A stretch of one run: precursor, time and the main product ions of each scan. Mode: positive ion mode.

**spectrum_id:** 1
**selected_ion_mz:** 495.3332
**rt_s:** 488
No.;peak_mz;rel. int.
1;173.154;999
2;117.087;884
3;214.153;868
4;115.110;680
5;397.345;664
6;95.086;533
7;229.037;533
8;392.096;528
9;240.061;455
10;244.180;455
11;221.137;444
12;477.280;444
13;208.139;429
14;213.094;418

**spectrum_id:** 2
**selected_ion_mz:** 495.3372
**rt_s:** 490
No.;peak_mz;rel. int.
1;495.343;999
2;397.327;556
3;115.109;437
4;217.791;316
5;493.343;273
6;263.182;246
7;163.106;240
8;198.074;237
9;476.120;219
10;221.136;213
11;414.962;200
12;187.135;197
13;452.740;197
14;247.207;188

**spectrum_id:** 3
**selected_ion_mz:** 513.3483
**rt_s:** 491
No.;peak_mz;rel. int.
1;511.396;999
2;271.271;567
3;298.212;517
4;176.972;512
5;335.352;482
6;471.098;447
7;117.066;412
8;505.225;397
9;103.074;377
10;297.233;371
11;253.886;362
12;96.922;357
13;431.269;357
14;154.049;336

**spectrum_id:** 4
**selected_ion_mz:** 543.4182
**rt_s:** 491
No.;peak_mz;rel. int.
1;543.425;999
2;321.044;100
3;417.277;96
4;496.934;87
5;540.419;81
6;453.950;78
7;541.400;74
8;133.084;70
9;176.099;63
10;273.147;63
11;540.468;55
12;159.137;50
13;334.275;50
14;469.349;50

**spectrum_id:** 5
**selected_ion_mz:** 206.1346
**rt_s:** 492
No.;peak_mz;rel. int.
1;206.137;999
2;188.133;223
3;137.083;194
4;76.081;146
5;138.096;104
6;170.115;95

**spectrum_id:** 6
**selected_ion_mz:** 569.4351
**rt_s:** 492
No.;peak_mz;rel. int.
1;319.263;999
2;261.220;924
3;311.297;539
4;163.109;497
5;569.440;289
6;263.227;254
7;262.218;229
8;193.118;227
9;177.124;220
10;408.317;208
11;540.747;202
12;242.114;201
13;195.101;195
14;105.069;174

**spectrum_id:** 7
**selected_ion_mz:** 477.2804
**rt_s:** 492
No.;peak_mz;rel. int.
1;397.325;999
2;398.336;409
3;477.287;310
4;439.361;99
5;161.125;94
6;235.151;88
7;131.085;76
8;421.341;75
9;413.792;74
10;139.111;72
11;397.711;61
12;398.279;55
13;357.066;48
14;219.135;45

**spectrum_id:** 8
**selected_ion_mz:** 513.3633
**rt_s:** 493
No.;peak_mz;rel. int.
1;510.332;999
2;88.048;932
3;216.974;856
4;359.315;856
5;243.174;847
6;511.336;828
7;318.205;809
8;101.072;799
9;190.901;790
10;191.102;761
11;433.249;723
12;311.313;714
13;111.113;695
14;215.174;637

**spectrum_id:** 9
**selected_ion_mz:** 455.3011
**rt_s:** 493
No.;peak_mz;rel. int.
1;151.097;999
2;375.348;931
3;152.098;267
4;376.348;196
5;175.149;144
6;85.065;141
7;422.347;131
8;133.096;130
9;172.944;124
10;287.153;124
11;452.535;107
12;149.042;101
13;452.512;98
14;174.059;95

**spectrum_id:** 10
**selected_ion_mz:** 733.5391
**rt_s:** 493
No.;peak_mz;rel. int.
1;733.543;999
2;516.939;44
3;729.580;43
4;470.780;42
5;117.088;38
6;731.504;35
7;147.096;33
8;731.706;32
9;621.383;30
10;597.364;28
11;343.241;27
12;113.055;27
13;621.913;27
14;230.156;26

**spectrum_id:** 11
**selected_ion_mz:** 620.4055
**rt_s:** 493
No.;peak_mz;rel. int.
1;620.409;999
2;617.937;91
3;618.428;58
4;117.086;40
5;175.089;34
6;177.113;31
7;609.412;30
8;483.275;26
9;393.976;25
10;380.784;25
11;538.261;25
12;188.097;25
13;87.077;23
14;89.061;23

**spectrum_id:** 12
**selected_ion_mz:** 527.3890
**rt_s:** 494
No.;peak_mz;rel. int.
1;527.390;999
2;524.863;217
3;524.352;191
4;525.375;98
5;219.192;72
6;85.101;69
7;305.195;66
8;525.852;57
9;369.188;54
10;525.269;48
11;312.108;46
12;213.117;45
13;263.136;43
14;213.980;40

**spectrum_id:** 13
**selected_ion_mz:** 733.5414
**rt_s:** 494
No.;peak_mz;rel. int.
1;733.541;999
2;117.090;50
3;731.232;36
4;99.078;31
5;729.490;31
6;101.094;30
7;79.055;29
8;208.130;26
9;628.043;26
10;464.307;26
11;731.847;26
12;343.158;25
13;731.034;25
14;217.196;25

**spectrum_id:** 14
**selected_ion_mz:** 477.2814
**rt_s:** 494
No.;peak_mz;rel. int.
1;397.327;999
2;398.334;192
3;477.277;94
4;399.322;69
5;82.946;68
6;363.164;67
7;263.083;62
8;312.330;51
9;400.327;47
10;226.211;43
11;461.386;42
12;437.716;38
13;413.084;35
14;475.320;26

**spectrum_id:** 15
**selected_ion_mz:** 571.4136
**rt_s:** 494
No.;peak_mz;rel. int.
1;571.413;999
2;261.226;331
3;568.375;283
4;142.160;170
5;262.227;167
6;317.173;155
7;319.263;148
8;117.094;145
9;447.138;144
10;506.661;142
11;177.130;136
12;337.198;132
13;85.097;129
14;192.142;127

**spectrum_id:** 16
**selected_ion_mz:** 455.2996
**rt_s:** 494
No.;peak_mz;rel. int.
1;375.348;999
2;453.517;640
3;452.516;442
4;133.083;416
5;376.347;384
6;375.404;362
7;286.007;355
8;228.267;351
9;201.806;344
10;113.125;326
11;211.161;304
12;377.350;304
13;452.490;293
14;135.113;290

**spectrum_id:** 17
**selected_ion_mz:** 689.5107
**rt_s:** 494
No.;peak_mz;rel. int.
1;689.519;999
2;175.130;179
3;603.403;72
4;432.108;71
5;620.904;67
6;448.298;60
7;302.721;58
8;325.201;54
9;500.268;54
10;197.114;53
11;670.077;53
12;651.362;52
13;117.097;51
14;215.142;51

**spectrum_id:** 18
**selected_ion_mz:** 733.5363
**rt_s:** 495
No.;peak_mz;rel. int.
1;733.542;999
2;243.223;23
3;152.137;21
4;729.840;20
5;395.256;20
6;731.513;19
7;705.443;18
8;81.030;18
9;701.286;18
10;730.782;18
11;208.141;17
12;564.724;17
13;731.699;16
14;367.374;16

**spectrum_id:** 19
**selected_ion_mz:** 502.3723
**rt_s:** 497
No.;peak_mz;rel. int.
1;117.089;999
2;233.176;839
3;115.113;811
4;499.392;805
5;173.150;735
6;175.130;513
7;500.394;490
8;291.212;315
9;115.071;295
10;195.146;258
11;231.193;204
12;500.294;204
13;420.371;188
14;118.084;184

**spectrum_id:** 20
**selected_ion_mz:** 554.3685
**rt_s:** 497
No.;peak_mz;rel. int.
1;554.369;999
2;133.083;215
3;551.639;143
4;177.111;70
5;552.359;59
6;229.133;47
7;117.094;47
8;551.899;45
9;552.614;43
10;387.711;41
11;552.395;39
12;417.238;39
13;380.789;38
14;106.094;37

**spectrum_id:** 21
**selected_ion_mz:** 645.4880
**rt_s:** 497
No.;peak_mz;rel. int.
1;645.490;999
2;261.220;185
3;643.587;105
4;577.371;93
5;319.265;89
6;341.188;67
7;103.073;58
8;117.088;54
9;137.073;51
10;289.256;51
11;175.117;47
12;122.067;46
13;627.472;44
14;335.254;43

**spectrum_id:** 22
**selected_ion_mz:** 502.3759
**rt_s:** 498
No.;peak_mz;rel. int.
1;117.089;999
2;115.110;741
3;175.128;417
4;233.176;265
5;500.399;196
6;173.148;194
7;499.400;152
8;419.357;101
9;499.269;85
10;419.390;77
11;173.172;73
12;115.073;71
13;234.175;68
14;292.215;65

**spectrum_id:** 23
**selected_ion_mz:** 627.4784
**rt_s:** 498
No.;peak_mz;rel. int.
1;261.220;999
2;319.261;769
3;627.481;491
4;262.221;327
5;193.120;311
6;117.088;279
7;127.141;214
8;377.300;187
9;309.201;185
10;194.132;146
11;445.122;141
12;440.935;139
13;115.073;137
14;446.135;132

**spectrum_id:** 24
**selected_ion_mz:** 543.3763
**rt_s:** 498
No.;peak_mz;rel. int.
1;289.234;999
2;308.722;958
3;127.142;937
4;184.095;937
5;301.717;886
6;541.359;875
7;417.234;855
8;177.119;824
9;290.149;793
10;232.125;783
11;540.492;783
12;439.345;752
13;524.907;752
14;541.428;752

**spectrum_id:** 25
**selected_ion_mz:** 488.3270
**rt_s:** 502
No.;peak_mz;rel. int.
1;488.328;999
2;210.114;337
3;413.249;302
4;221.131;287
5;463.176;275
6;485.384;275
7;177.113;240
8;229.186;208
9;228.102;205
10;96.083;199
11;267.012;199
12;386.757;193
13;258.242;190
14;137.134;182

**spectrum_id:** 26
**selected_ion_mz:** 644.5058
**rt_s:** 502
No.;peak_mz;rel. int.
1;261.220;999
2;644.512;746
3;627.498;515
4;262.215;280
5;193.119;237
6;229.224;192
7;440.344;174
8;319.274;162
9;234.179;154
10;286.204;151
11;144.084;139
12;235.175;124
13;349.242;123
14;563.262;121

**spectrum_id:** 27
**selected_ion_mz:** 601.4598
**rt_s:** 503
No.;peak_mz;rel. int.
1;601.461;999
2;543.293;141
3;519.321;82
4;599.444;80
5;169.192;73
6;598.418;71
7;463.404;65
8;162.993;57
9;147.100;57
10;429.278;48
11;543.349;48
12;289.198;46
13;423.333;46
14;477.716;46

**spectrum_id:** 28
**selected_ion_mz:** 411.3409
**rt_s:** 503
No.;peak_mz;rel. int.
1;411.344;999
2;342.161;54
3;171.002;53
4;191.128;46
5;301.153;36
6;261.041;31
7;351.224;14

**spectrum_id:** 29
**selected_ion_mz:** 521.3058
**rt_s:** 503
No.;peak_mz;rel. int.
1;441.353;999
2;442.358;319
3;443.355;56
4;519.397;48
5;130.057;33
6;80.950;29
7;301.223;27
8;332.165;27
9;127.149;24
10;157.120;24
11;465.436;24
12;372.976;23
13;481.157;23
14;421.373;22

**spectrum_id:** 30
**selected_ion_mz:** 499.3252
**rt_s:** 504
No.;peak_mz;rel. int.
1;419.372;999
2;420.369;260
3;133.084;182
4;117.089;146
5;121.013;124
6;101.096;109
7;497.373;89
8;195.121;88
9;435.934;83
10;248.113;68
11;228.124;58
12;213.110;57
13;365.318;54
14;162.908;52

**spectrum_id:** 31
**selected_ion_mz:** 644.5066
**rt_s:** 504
No.;peak_mz;rel. int.
1;644.503;999
2;642.404;703
3;103.074;487
4;117.086;477
5;310.198;452
6;443.294;452
7;177.127;442
8;628.492;393
9;163.112;386
10;115.072;366
11;398.774;362
12;640.944;359
13;255.188;341
14;439.339;338

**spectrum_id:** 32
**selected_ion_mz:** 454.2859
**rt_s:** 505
No.;peak_mz;rel. int.
1;413.266;999
2;414.270;256
3;452.518;118
4;301.139;79
5;454.290;75
6;302.140;24

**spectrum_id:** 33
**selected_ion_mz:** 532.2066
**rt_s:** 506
No.;peak_mz;rel. int.
1;217.966;999
2;420.087;831
3;532.211;540
4;307.957;507
5;175.132;362
6;421.097;333
7;281.981;283
8;117.091;272
9;173.974;178
10;235.974;166
11;254.982;161
12;89.058;128
13;308.972;126
14;261.958;119

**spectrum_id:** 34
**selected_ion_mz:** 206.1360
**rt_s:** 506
No.;peak_mz;rel. int.
1;206.135;999
2;76.072;111
3;170.117;93
4;145.930;75
5;166.096;70
6;188.124;69

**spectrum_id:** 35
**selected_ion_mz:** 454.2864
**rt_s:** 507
No.;peak_mz;rel. int.
1;413.263;999
2;452.518;409
3;414.267;298
4;413.219;72
5;133.130;42
6;372.765;42
7;413.149;42
8;191.218;41
9;301.141;34
10;416.257;32
11;452.357;31
12;228.262;29
13;452.430;29
14;189.011;29

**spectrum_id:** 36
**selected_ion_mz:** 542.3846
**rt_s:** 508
No.;peak_mz;rel. int.
1;463.395;999
2;115.109;898
3;173.151;887
4;231.191;732
5;214.155;518
6;464.407;511
7;117.088;408
8;487.328;374
9;101.094;356
10;503.353;352
11;369.257;320
12;289.235;317
13;239.149;296
14;429.269;288

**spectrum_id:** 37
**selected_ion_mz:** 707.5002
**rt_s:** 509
No.;peak_mz;rel. int.
1;707.505;999
2;704.538;62
3;705.518;22
4;329.193;19
5;207.217;11
6;621.384;10
7;177.106;10
8;626.308;9
9;704.224;9
10;445.297;8
11;89.055;8
12;166.127;8
13;558.322;8
14;187.122;8

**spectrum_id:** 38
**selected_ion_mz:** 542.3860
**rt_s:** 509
No.;peak_mz;rel. int.
1;173.152;999
2;463.397;811
3;115.111;799
4;231.194;273
5;214.156;258
6;233.171;253
7;429.273;229
8;185.131;221
9;117.089;208
10;175.131;179
11;445.313;176
12;347.275;173
13;249.205;161
14;81.029;153

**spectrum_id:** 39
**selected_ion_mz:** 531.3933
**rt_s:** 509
No.;peak_mz;rel. int.
1;117.089;999
2;115.110;574
3;175.132;519
4;173.152;478
5;233.173;180
6;291.215;170
7;174.151;125
8;529.420;119
9;234.175;87
10;115.077;81
11;118.094;69
12;176.134;66
13;231.190;59
14;513.331;57

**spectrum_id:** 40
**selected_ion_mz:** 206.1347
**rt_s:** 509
No.;peak_mz;rel. int.
1;188.130;999
2;160.131;892
3;131.065;661
4;101.060;611
5;183.967;545
6;204.038;529
7;170.113;396

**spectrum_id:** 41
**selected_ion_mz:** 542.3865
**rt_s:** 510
No.;peak_mz;rel. int.
1;173.152;999
2;463.395;639
3;117.089;539
4;115.110;463
5;214.154;388
6;231.196;319
7;81.030;247
8;429.282;246
9;185.131;210
10;175.132;201
11;243.172;199
12;347.272;162
13;174.155;159
14;307.244;144

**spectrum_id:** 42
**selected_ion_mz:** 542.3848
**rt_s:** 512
No.;peak_mz;rel. int.
1;173.153;999
2;231.194;988
3;463.395;745
4;115.111;562
5;117.090;447
6;81.029;421
7;347.280;357
8;233.177;313
9;369.257;295
10;99.078;249
11;429.275;249
12;185.131;233
13;214.152;228
14;289.238;225

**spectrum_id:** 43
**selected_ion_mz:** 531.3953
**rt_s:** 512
No.;peak_mz;rel. int.
1;117.089;999
2;175.131;510
3;173.153;433
4;115.110;429
5;233.172;250
6;529.402;217
7;292.218;143
8;291.213;139
9;407.285;115
10;234.179;101
11;349.257;94
12;101.099;77
13;174.147;72
14;425.312;70

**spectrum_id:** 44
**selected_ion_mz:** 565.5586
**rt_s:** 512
No.;peak_mz;rel. int.
1;565.565;999
2;485.379;783
3;310.308;527
4;282.276;444
5;311.312;196
6;486.383;175
7;299.306;141
8;309.321;119
9;327.330;78
10;281.293;54
11;228.121;46
12;328.338;42
13;312.319;37
14;283.281;36

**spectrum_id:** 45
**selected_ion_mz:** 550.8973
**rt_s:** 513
No.;peak_mz;rel. int.
1;173.151;999
2;505.329;826
3;298.346;801
4;535.461;761
5;542.395;721
6;205.137;599
7;243.175;451
8;110.077;386
9;273.203;379
10;436.373;375
11;215.146;353
12;264.190;343
13;117.087;325
14;356.231;317

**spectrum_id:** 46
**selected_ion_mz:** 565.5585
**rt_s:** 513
No.;peak_mz;rel. int.
1;565.564;999
2;485.382;783
3;282.276;745
4;310.307;556
5;311.312;163
6;299.302;143
7;281.295;138
8;283.279;107
9;486.381;107
10;327.336;88
11;328.336;87
12;309.331;71
13;313.311;46
14;301.313;45

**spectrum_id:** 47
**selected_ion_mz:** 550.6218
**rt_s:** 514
No.;peak_mz;rel. int.
1;550.628;999
2;535.456;178
3;536.450;108
4;133.082;94
5;272.699;85
6;115.104;73
7;532.703;72
8;283.182;69
9;89.057;64
10;359.271;60
11;291.224;59
12;162.905;58
13;410.261;55
14;165.166;54

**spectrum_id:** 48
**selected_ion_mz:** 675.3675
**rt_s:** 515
No.;peak_mz;rel. int.
1;675.369;999
2;555.448;110
3;596.482;107
4;595.488;87
5;555.409;84
6;635.461;69
7;673.458;63
8;463.250;61
9;503.323;53
10;113.056;52
11;469.296;52
12;375.249;51
13;673.430;51
14;373.224;50

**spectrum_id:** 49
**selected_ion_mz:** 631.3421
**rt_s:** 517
No.;peak_mz;rel. int.
1;631.344;999
2;551.455;271
3;511.384;56
4;87.059;51
5;523.318;48
6;359.124;47
7;584.376;46
8;405.274;46
9;527.413;45
10;461.298;44
11;552.460;44
12;609.817;44
13;117.090;41
14;629.327;41

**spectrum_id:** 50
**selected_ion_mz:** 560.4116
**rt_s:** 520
No.;peak_mz;rel. int.
1;117.089;999
2;175.131;683
3;173.150;469
4;115.109;384
5;233.172;265
6;115.074;261
7;231.192;189
8;291.214;150
9;176.135;104
10;174.155;104
11;349.256;101
12;234.177;96
13;116.108;86
14;159.138;77

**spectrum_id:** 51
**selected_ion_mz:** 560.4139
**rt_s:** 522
No.;peak_mz;rel. int.
1;117.090;999
2;115.110;949
3;175.130;828
4;173.152;595
5;233.173;465
6;291.215;271
7;231.200;112
8;158.113;102
9;349.258;98
10;101.097;88
11;407.301;74
12;116.115;73
13;115.075;73
14;87.044;64

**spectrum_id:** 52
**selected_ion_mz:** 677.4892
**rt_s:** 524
No.;peak_mz;rel. int.
1;677.495;999
2;675.371;400
3;595.475;104
4;555.427;63
5;596.488;58
6;113.069;37
7;177.113;36
8;331.165;25
9;101.058;22
10;231.191;21
11;283.150;21
12;519.368;21
13;339.067;19
14;239.080;19

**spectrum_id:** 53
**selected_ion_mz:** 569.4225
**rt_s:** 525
No.;peak_mz;rel. int.
1;173.151;999
2;115.110;873
3;81.028;596
4;117.089;460
5;214.153;350
6;429.282;300
7;566.577;295
8;231.198;269
9;174.152;262
10;567.888;261
11;427.296;229
12;567.376;209
13;175.128;205
14;291.216;203

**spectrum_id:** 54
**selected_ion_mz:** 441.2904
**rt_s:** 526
No.;peak_mz;rel. int.
1;315.163;999
2;362.143;793
3;439.244;732
4;184.886;725
5;439.386;717
6;327.200;702
7;133.096;694
8;401.334;648
9;275.236;626
10;349.784;595
11;233.232;580
12;425.291;526
13;161.067;511
14;439.511;480

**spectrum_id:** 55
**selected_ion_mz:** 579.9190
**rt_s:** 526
No.;peak_mz;rel. int.
1;298.345;999
2;119.086;750
3;326.376;729
4;372.245;666
5;537.546;625
6;173.156;617
7;308.814;597
8;576.957;576
9;441.283;534
10;578.227;527
11;273.246;506
12;287.171;506
13;431.268;493
14;570.534;465

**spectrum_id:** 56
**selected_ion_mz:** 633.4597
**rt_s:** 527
No.;peak_mz;rel. int.
1;551.444;999
2;631.346;378
3;540.335;375
4;631.462;371
5;630.454;363
6;591.604;348
7;435.248;326
8;171.064;310
9;256.252;299
10;552.448;299
11;627.965;288
12;129.087;272
13;308.210;269
14;243.117;265

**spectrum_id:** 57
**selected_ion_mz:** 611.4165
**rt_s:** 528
No.;peak_mz;rel. int.
1;611.421;999
2;173.148;53
3;115.107;41
4;175.133;33
5;285.281;32
6;609.452;32
7;483.356;29
8;315.199;29
9;278.276;28
10;609.889;28
11;355.063;26
12;358.267;26
13;608.880;25
14;392.223;24

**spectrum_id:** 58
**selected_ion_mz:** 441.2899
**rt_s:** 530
No.;peak_mz;rel. int.
1;441.293;999
2;117.087;117
3;305.985;111
4;399.009;105
5;271.078;103
6;315.152;91
7;93.069;76
8;303.131;62
9;351.802;62
10;161.141;58
11;244.981;53
12;424.362;40
13;297.716;23
14;298.907;12

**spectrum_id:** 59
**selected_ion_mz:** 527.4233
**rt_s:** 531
No.;peak_mz;rel. int.
1;527.427;999
2;190.897;331
3;525.409;130
4;226.214;113
5;363.239;111
6;483.883;95
7;125.132;90
8;288.942;89
9;478.983;77
10;192.903;71
11;509.392;61
12;425.191;60
13;524.614;59
14;191.894;53

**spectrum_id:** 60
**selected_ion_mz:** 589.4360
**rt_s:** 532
No.;peak_mz;rel. int.
1;117.089;999
2;175.130;869
3;173.151;767
4;115.110;660
5;233.170;380
6;291.213;289
7;174.157;191
8;176.136;150
9;115.076;136
10;349.256;131
11;118.092;119
12;101.095;99
13;231.196;87
14;262.199;78

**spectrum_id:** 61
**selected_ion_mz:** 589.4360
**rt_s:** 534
No.;peak_mz;rel. int.
1;117.089;999
2;175.131;969
3;115.111;852
4;173.151;711
5;233.174;365
6;291.213;184
7;101.095;159
8;231.196;153
9;115.072;148
10;175.164;92
11;349.253;85
12;234.179;77
13;407.300;73
14;159.132;64

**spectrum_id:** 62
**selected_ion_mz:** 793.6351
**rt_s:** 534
No.;peak_mz;rel. int.
1;117.089;999
2;233.172;864
3;145.121;697
4;175.131;541
5;533.845;300
6;789.722;255
7;205.153;236
8;455.311;222
9;459.744;215
10;384.923;196
11;447.289;189
12;708.703;187
13;721.494;187
14;264.270;180

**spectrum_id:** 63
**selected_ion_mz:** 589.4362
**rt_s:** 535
No.;peak_mz;rel. int.
1;117.089;999
2;115.111;655
3;175.131;647
4;233.176;475
5;173.151;414
6;291.213;214
7;231.191;159
8;587.548;131
9;118.096;126
10;407.298;102
11;115.071;88
12;367.267;86
13;349.257;82
14;174.155;75

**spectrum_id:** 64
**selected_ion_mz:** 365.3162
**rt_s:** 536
No.;peak_mz;rel. int.
1;365.316;999
2;157.097;259
3;253.199;178
4;239.180;144
5;107.965;108
6;195.115;105
7;171.110;102
8;197.128;102
9;299.270;87
10;227.182;83
11;163.150;82
12;206.895;73
13;191.175;72
14;183.111;69

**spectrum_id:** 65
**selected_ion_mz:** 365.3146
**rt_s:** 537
No.;peak_mz;rel. int.
1;365.320;999
2;171.109;192
3;105.110;134
4;170.123;134
5;155.082;127
6;259.241;127
7;211.143;121
8;80.948;106
9;185.130;103
10;350.829;99
11;192.902;91
12;169.095;80
13;183.113;80
14;310.133;80

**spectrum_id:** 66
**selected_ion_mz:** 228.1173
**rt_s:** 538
No.;peak_mz;rel. int.
1;228.119;999
2;145.942;175
3;198.100;140
4;114.064;104
5;201.008;94
6;184.086;43

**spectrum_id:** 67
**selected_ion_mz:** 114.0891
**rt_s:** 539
No.;peak_mz;rel. int.
1;114.089;999
2;114.008;213
3;114.321;35

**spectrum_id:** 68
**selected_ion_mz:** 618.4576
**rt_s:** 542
No.;peak_mz;rel. int.
1;117.089;999
2;173.151;721
3;115.110;604
4;175.132;491
5;233.173;384
6;291.214;274
7;115.074;177
8;231.190;164
9;349.263;152
10;174.158;110
11;234.173;105
12;407.292;87
13;177.136;86
14;523.393;68

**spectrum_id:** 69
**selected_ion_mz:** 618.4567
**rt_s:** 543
No.;peak_mz;rel. int.
1;117.089;999
2;115.110;533
3;173.152;519
4;175.131;514
5;233.173;488
6;291.216;277
7;101.096;151
8;349.256;134
9;292.221;105
10;231.195;83
11;234.177;79
12;174.151;68
13;407.295;52
14;524.390;51

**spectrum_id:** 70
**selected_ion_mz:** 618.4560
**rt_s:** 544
No.;peak_mz;rel. int.
1;173.152;999
2;117.089;885
3;175.132;708
4;115.110;603
5;233.172;491
6;291.216;297
7;231.194;156
8;116.115;131
9;115.075;123
10;176.132;102
11;99.078;75
12;465.339;75
13;101.094;73
14;349.252;70

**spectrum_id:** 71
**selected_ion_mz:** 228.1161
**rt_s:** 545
No.;peak_mz;rel. int.
1;228.120;999
2;207.071;104
3;211.130;104
4;175.142;89
5;203.100;84
6;200.970;74

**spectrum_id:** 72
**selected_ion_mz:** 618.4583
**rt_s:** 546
No.;peak_mz;rel. int.
1;173.151;999
2;117.088;940
3;175.130;827
4;115.109;763
5;233.174;282
6;291.215;243
7;115.073;219
8;231.193;162
9;118.092;141
10;349.257;134
11;174.154;122
12;101.093;108
13;231.155;101
14;116.110;86

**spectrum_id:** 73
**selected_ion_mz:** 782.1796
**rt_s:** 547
No.;peak_mz;rel. int.
1;782.186;999
2;780.480;415
3;739.457;383
4;447.121;297
5;282.051;278
6;398.238;270
7;248.990;262
8;323.090;260
9;344.004;260
10;175.128;244
11;266.996;236
12;294.170;236
13;408.030;220
14;117.087;206

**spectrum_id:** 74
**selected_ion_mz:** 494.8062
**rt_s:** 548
No.;peak_mz;rel. int.
1;489.808;999
2;98.985;359
3;487.813;314
4;337.780;249
5;246.810;228
6;397.793;216
7;308.800;208
8;328.848;205
9;346.081;205
10;226.101;202
11;336.827;196
12;412.957;196
13;426.794;193
14;379.914;190

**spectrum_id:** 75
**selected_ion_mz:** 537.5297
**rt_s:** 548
No.;peak_mz;rel. int.
1;537.526;999
2;282.278;650
3;318.790;467
4;363.791;426
5;471.799;324
6;175.009;257
7;408.784;251
8;489.805;216
9;274.805;189
10;494.799;168
11;453.779;166
12;281.291;157
13;275.809;149
14;246.813;144

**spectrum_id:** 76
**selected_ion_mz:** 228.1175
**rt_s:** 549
No.;peak_mz;rel. int.
1;228.114;999
2;143.064;334
3;90.971;295
4;210.090;261
5;141.932;241
6;84.936;227
7;96.931;213
8;163.948;196
9;188.907;185
10;183.963;166
11;204.996;95

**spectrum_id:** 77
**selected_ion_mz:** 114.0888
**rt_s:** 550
No.;peak_mz;rel. int.
1;114.092;999
2;113.074;61

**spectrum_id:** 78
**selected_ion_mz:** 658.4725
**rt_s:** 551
No.;peak_mz;rel. int.
1;173.152;999
2;115.112;722
3;175.128;554
4;243.172;523
5;81.030;407
6;233.175;397
7;117.091;301
8;231.197;293
9;347.277;283
10;311.223;263
11;206.143;245
12;543.376;241
13;214.162;237
14;485.328;225

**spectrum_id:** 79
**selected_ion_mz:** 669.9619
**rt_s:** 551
No.;peak_mz;rel. int.
1;667.490;999
2;115.110;880
3;667.993;756
4;208.118;660
5;667.957;609
6;117.086;559
7;355.073;547
8;667.542;542
9;429.285;536
10;173.158;519
11;249.171;502
12;668.449;485
13;562.381;480
14;214.150;468

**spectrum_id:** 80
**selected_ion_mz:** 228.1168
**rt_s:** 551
No.;peak_mz;rel. int.
1;162.976;999
2;184.988;927
3;223.996;876
4;155.102;752
5;114.981;731
6;159.939;700
7;200.974;670
8;188.090;649
9;128.956;587
10;202.073;505
11;211.127;484
12;138.989;278

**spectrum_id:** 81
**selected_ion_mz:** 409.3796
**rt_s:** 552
No.;peak_mz;rel. int.
1;187.146;999
2;271.238;746
3;123.111;587
4;241.111;560
5;218.196;549
6;327.310;538
7;356.992;488
8;96.007;472
9;147.116;466
10;362.294;466
11;407.362;450
12;392.978;444
13;219.867;439
14;135.113;433

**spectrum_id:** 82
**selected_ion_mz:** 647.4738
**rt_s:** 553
No.;peak_mz;rel. int.
1;117.090;999
2;173.153;794
3;115.109;778
4;175.130;536
5;233.171;324
6;644.518;250
7;349.256;184
8;291.217;174
9;231.200;137
10;523.377;113
11;174.153;102
12;133.083;87
13;407.286;83
14;174.118;81

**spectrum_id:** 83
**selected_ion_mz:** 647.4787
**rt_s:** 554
No.;peak_mz;rel. int.
1;173.152;999
2;175.131;960
3;115.110;950
4;117.089;750
5;233.172;515
6;174.151;177
7;644.511;151
8;465.335;126
9;349.256;121
10;231.188;120
11;291.214;109
12;99.080;102
13;101.092;94
14;115.073;76

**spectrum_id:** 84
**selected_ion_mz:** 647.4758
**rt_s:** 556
No.;peak_mz;rel. int.
1;117.089;999
2;173.152;870
3;175.130;759
4;115.110;620
5;233.172;483
6;291.213;202
7;174.156;148
8;101.095;120
9;234.176;110
10;231.196;98
11;349.252;81
12;157.122;69
13;116.114;68
14;292.215;65

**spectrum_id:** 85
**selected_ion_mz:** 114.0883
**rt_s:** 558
No.;peak_mz;rel. int.
1;114.090;999
2;113.103;132
3;114.439;25

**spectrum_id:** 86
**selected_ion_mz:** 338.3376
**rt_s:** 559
No.;peak_mz;rel. int.
1;338.335;999
2;321.314;519
3;100.073;317
4;256.911;301
5;315.916;258
6;209.112;163
7;296.018;115
8;255.067;103
9;298.965;63
10;296.973;48

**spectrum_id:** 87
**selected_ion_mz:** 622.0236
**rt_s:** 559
No.;peak_mz;rel. int.
1;268.930;999
2;153.125;965
3;271.166;913
4;199.070;870
5;351.951;758
6;619.332;680
7;619.409;637
8;415.970;620
9;206.143;594
10;420.107;594
11;541.924;586
12;545.396;586
13;284.295;577
14;292.949;577

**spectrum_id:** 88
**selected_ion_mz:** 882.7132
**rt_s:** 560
No.;peak_mz;rel. int.
1;145.122;999
2;882.723;346
3;865.698;306
4;433.351;193
5;289.235;172
6;217.178;169
7;866.702;155
8;505.405;152
9;175.129;112
10;146.127;106
11;879.613;97
12;115.116;89
13;117.089;85
14;840.338;84

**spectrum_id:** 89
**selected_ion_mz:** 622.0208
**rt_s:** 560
No.;peak_mz;rel. int.
1;475.987;999
2;558.011;829
3;619.424;765
4;169.196;666
5;445.282;637
6;137.151;630
7;152.101;616
8;281.188;581
9;226.228;559
10;190.113;552
11;457.978;545
12;97.118;517
13;117.964;517
14;564.024;510

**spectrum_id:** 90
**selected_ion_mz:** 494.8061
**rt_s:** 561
No.;peak_mz;rel. int.
1;318.789;999
2;244.783;692
3;489.789;557
4;246.801;426
5;381.786;397
6;322.305;385
7;201.866;348
8;245.798;340
9;309.819;319
10;265.190;315
11;316.797;315
12;307.791;307
13;408.784;307
14;471.789;303

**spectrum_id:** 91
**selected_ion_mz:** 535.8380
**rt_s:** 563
No.;peak_mz;rel. int.
1;318.790;999
2;489.806;923
3;471.801;807
4;282.280;669
5;453.781;569
6;518.489;466
7;283.287;406
8;363.781;332
9;381.810;326
10;512.819;277
11;262.253;274
12;317.787;272
13;319.785;263
14;406.788;261

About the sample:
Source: Homo sapiens
MS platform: maXis
Preparation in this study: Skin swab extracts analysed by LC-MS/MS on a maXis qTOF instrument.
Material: skin swab extract
Title: skin swabs
MassIVE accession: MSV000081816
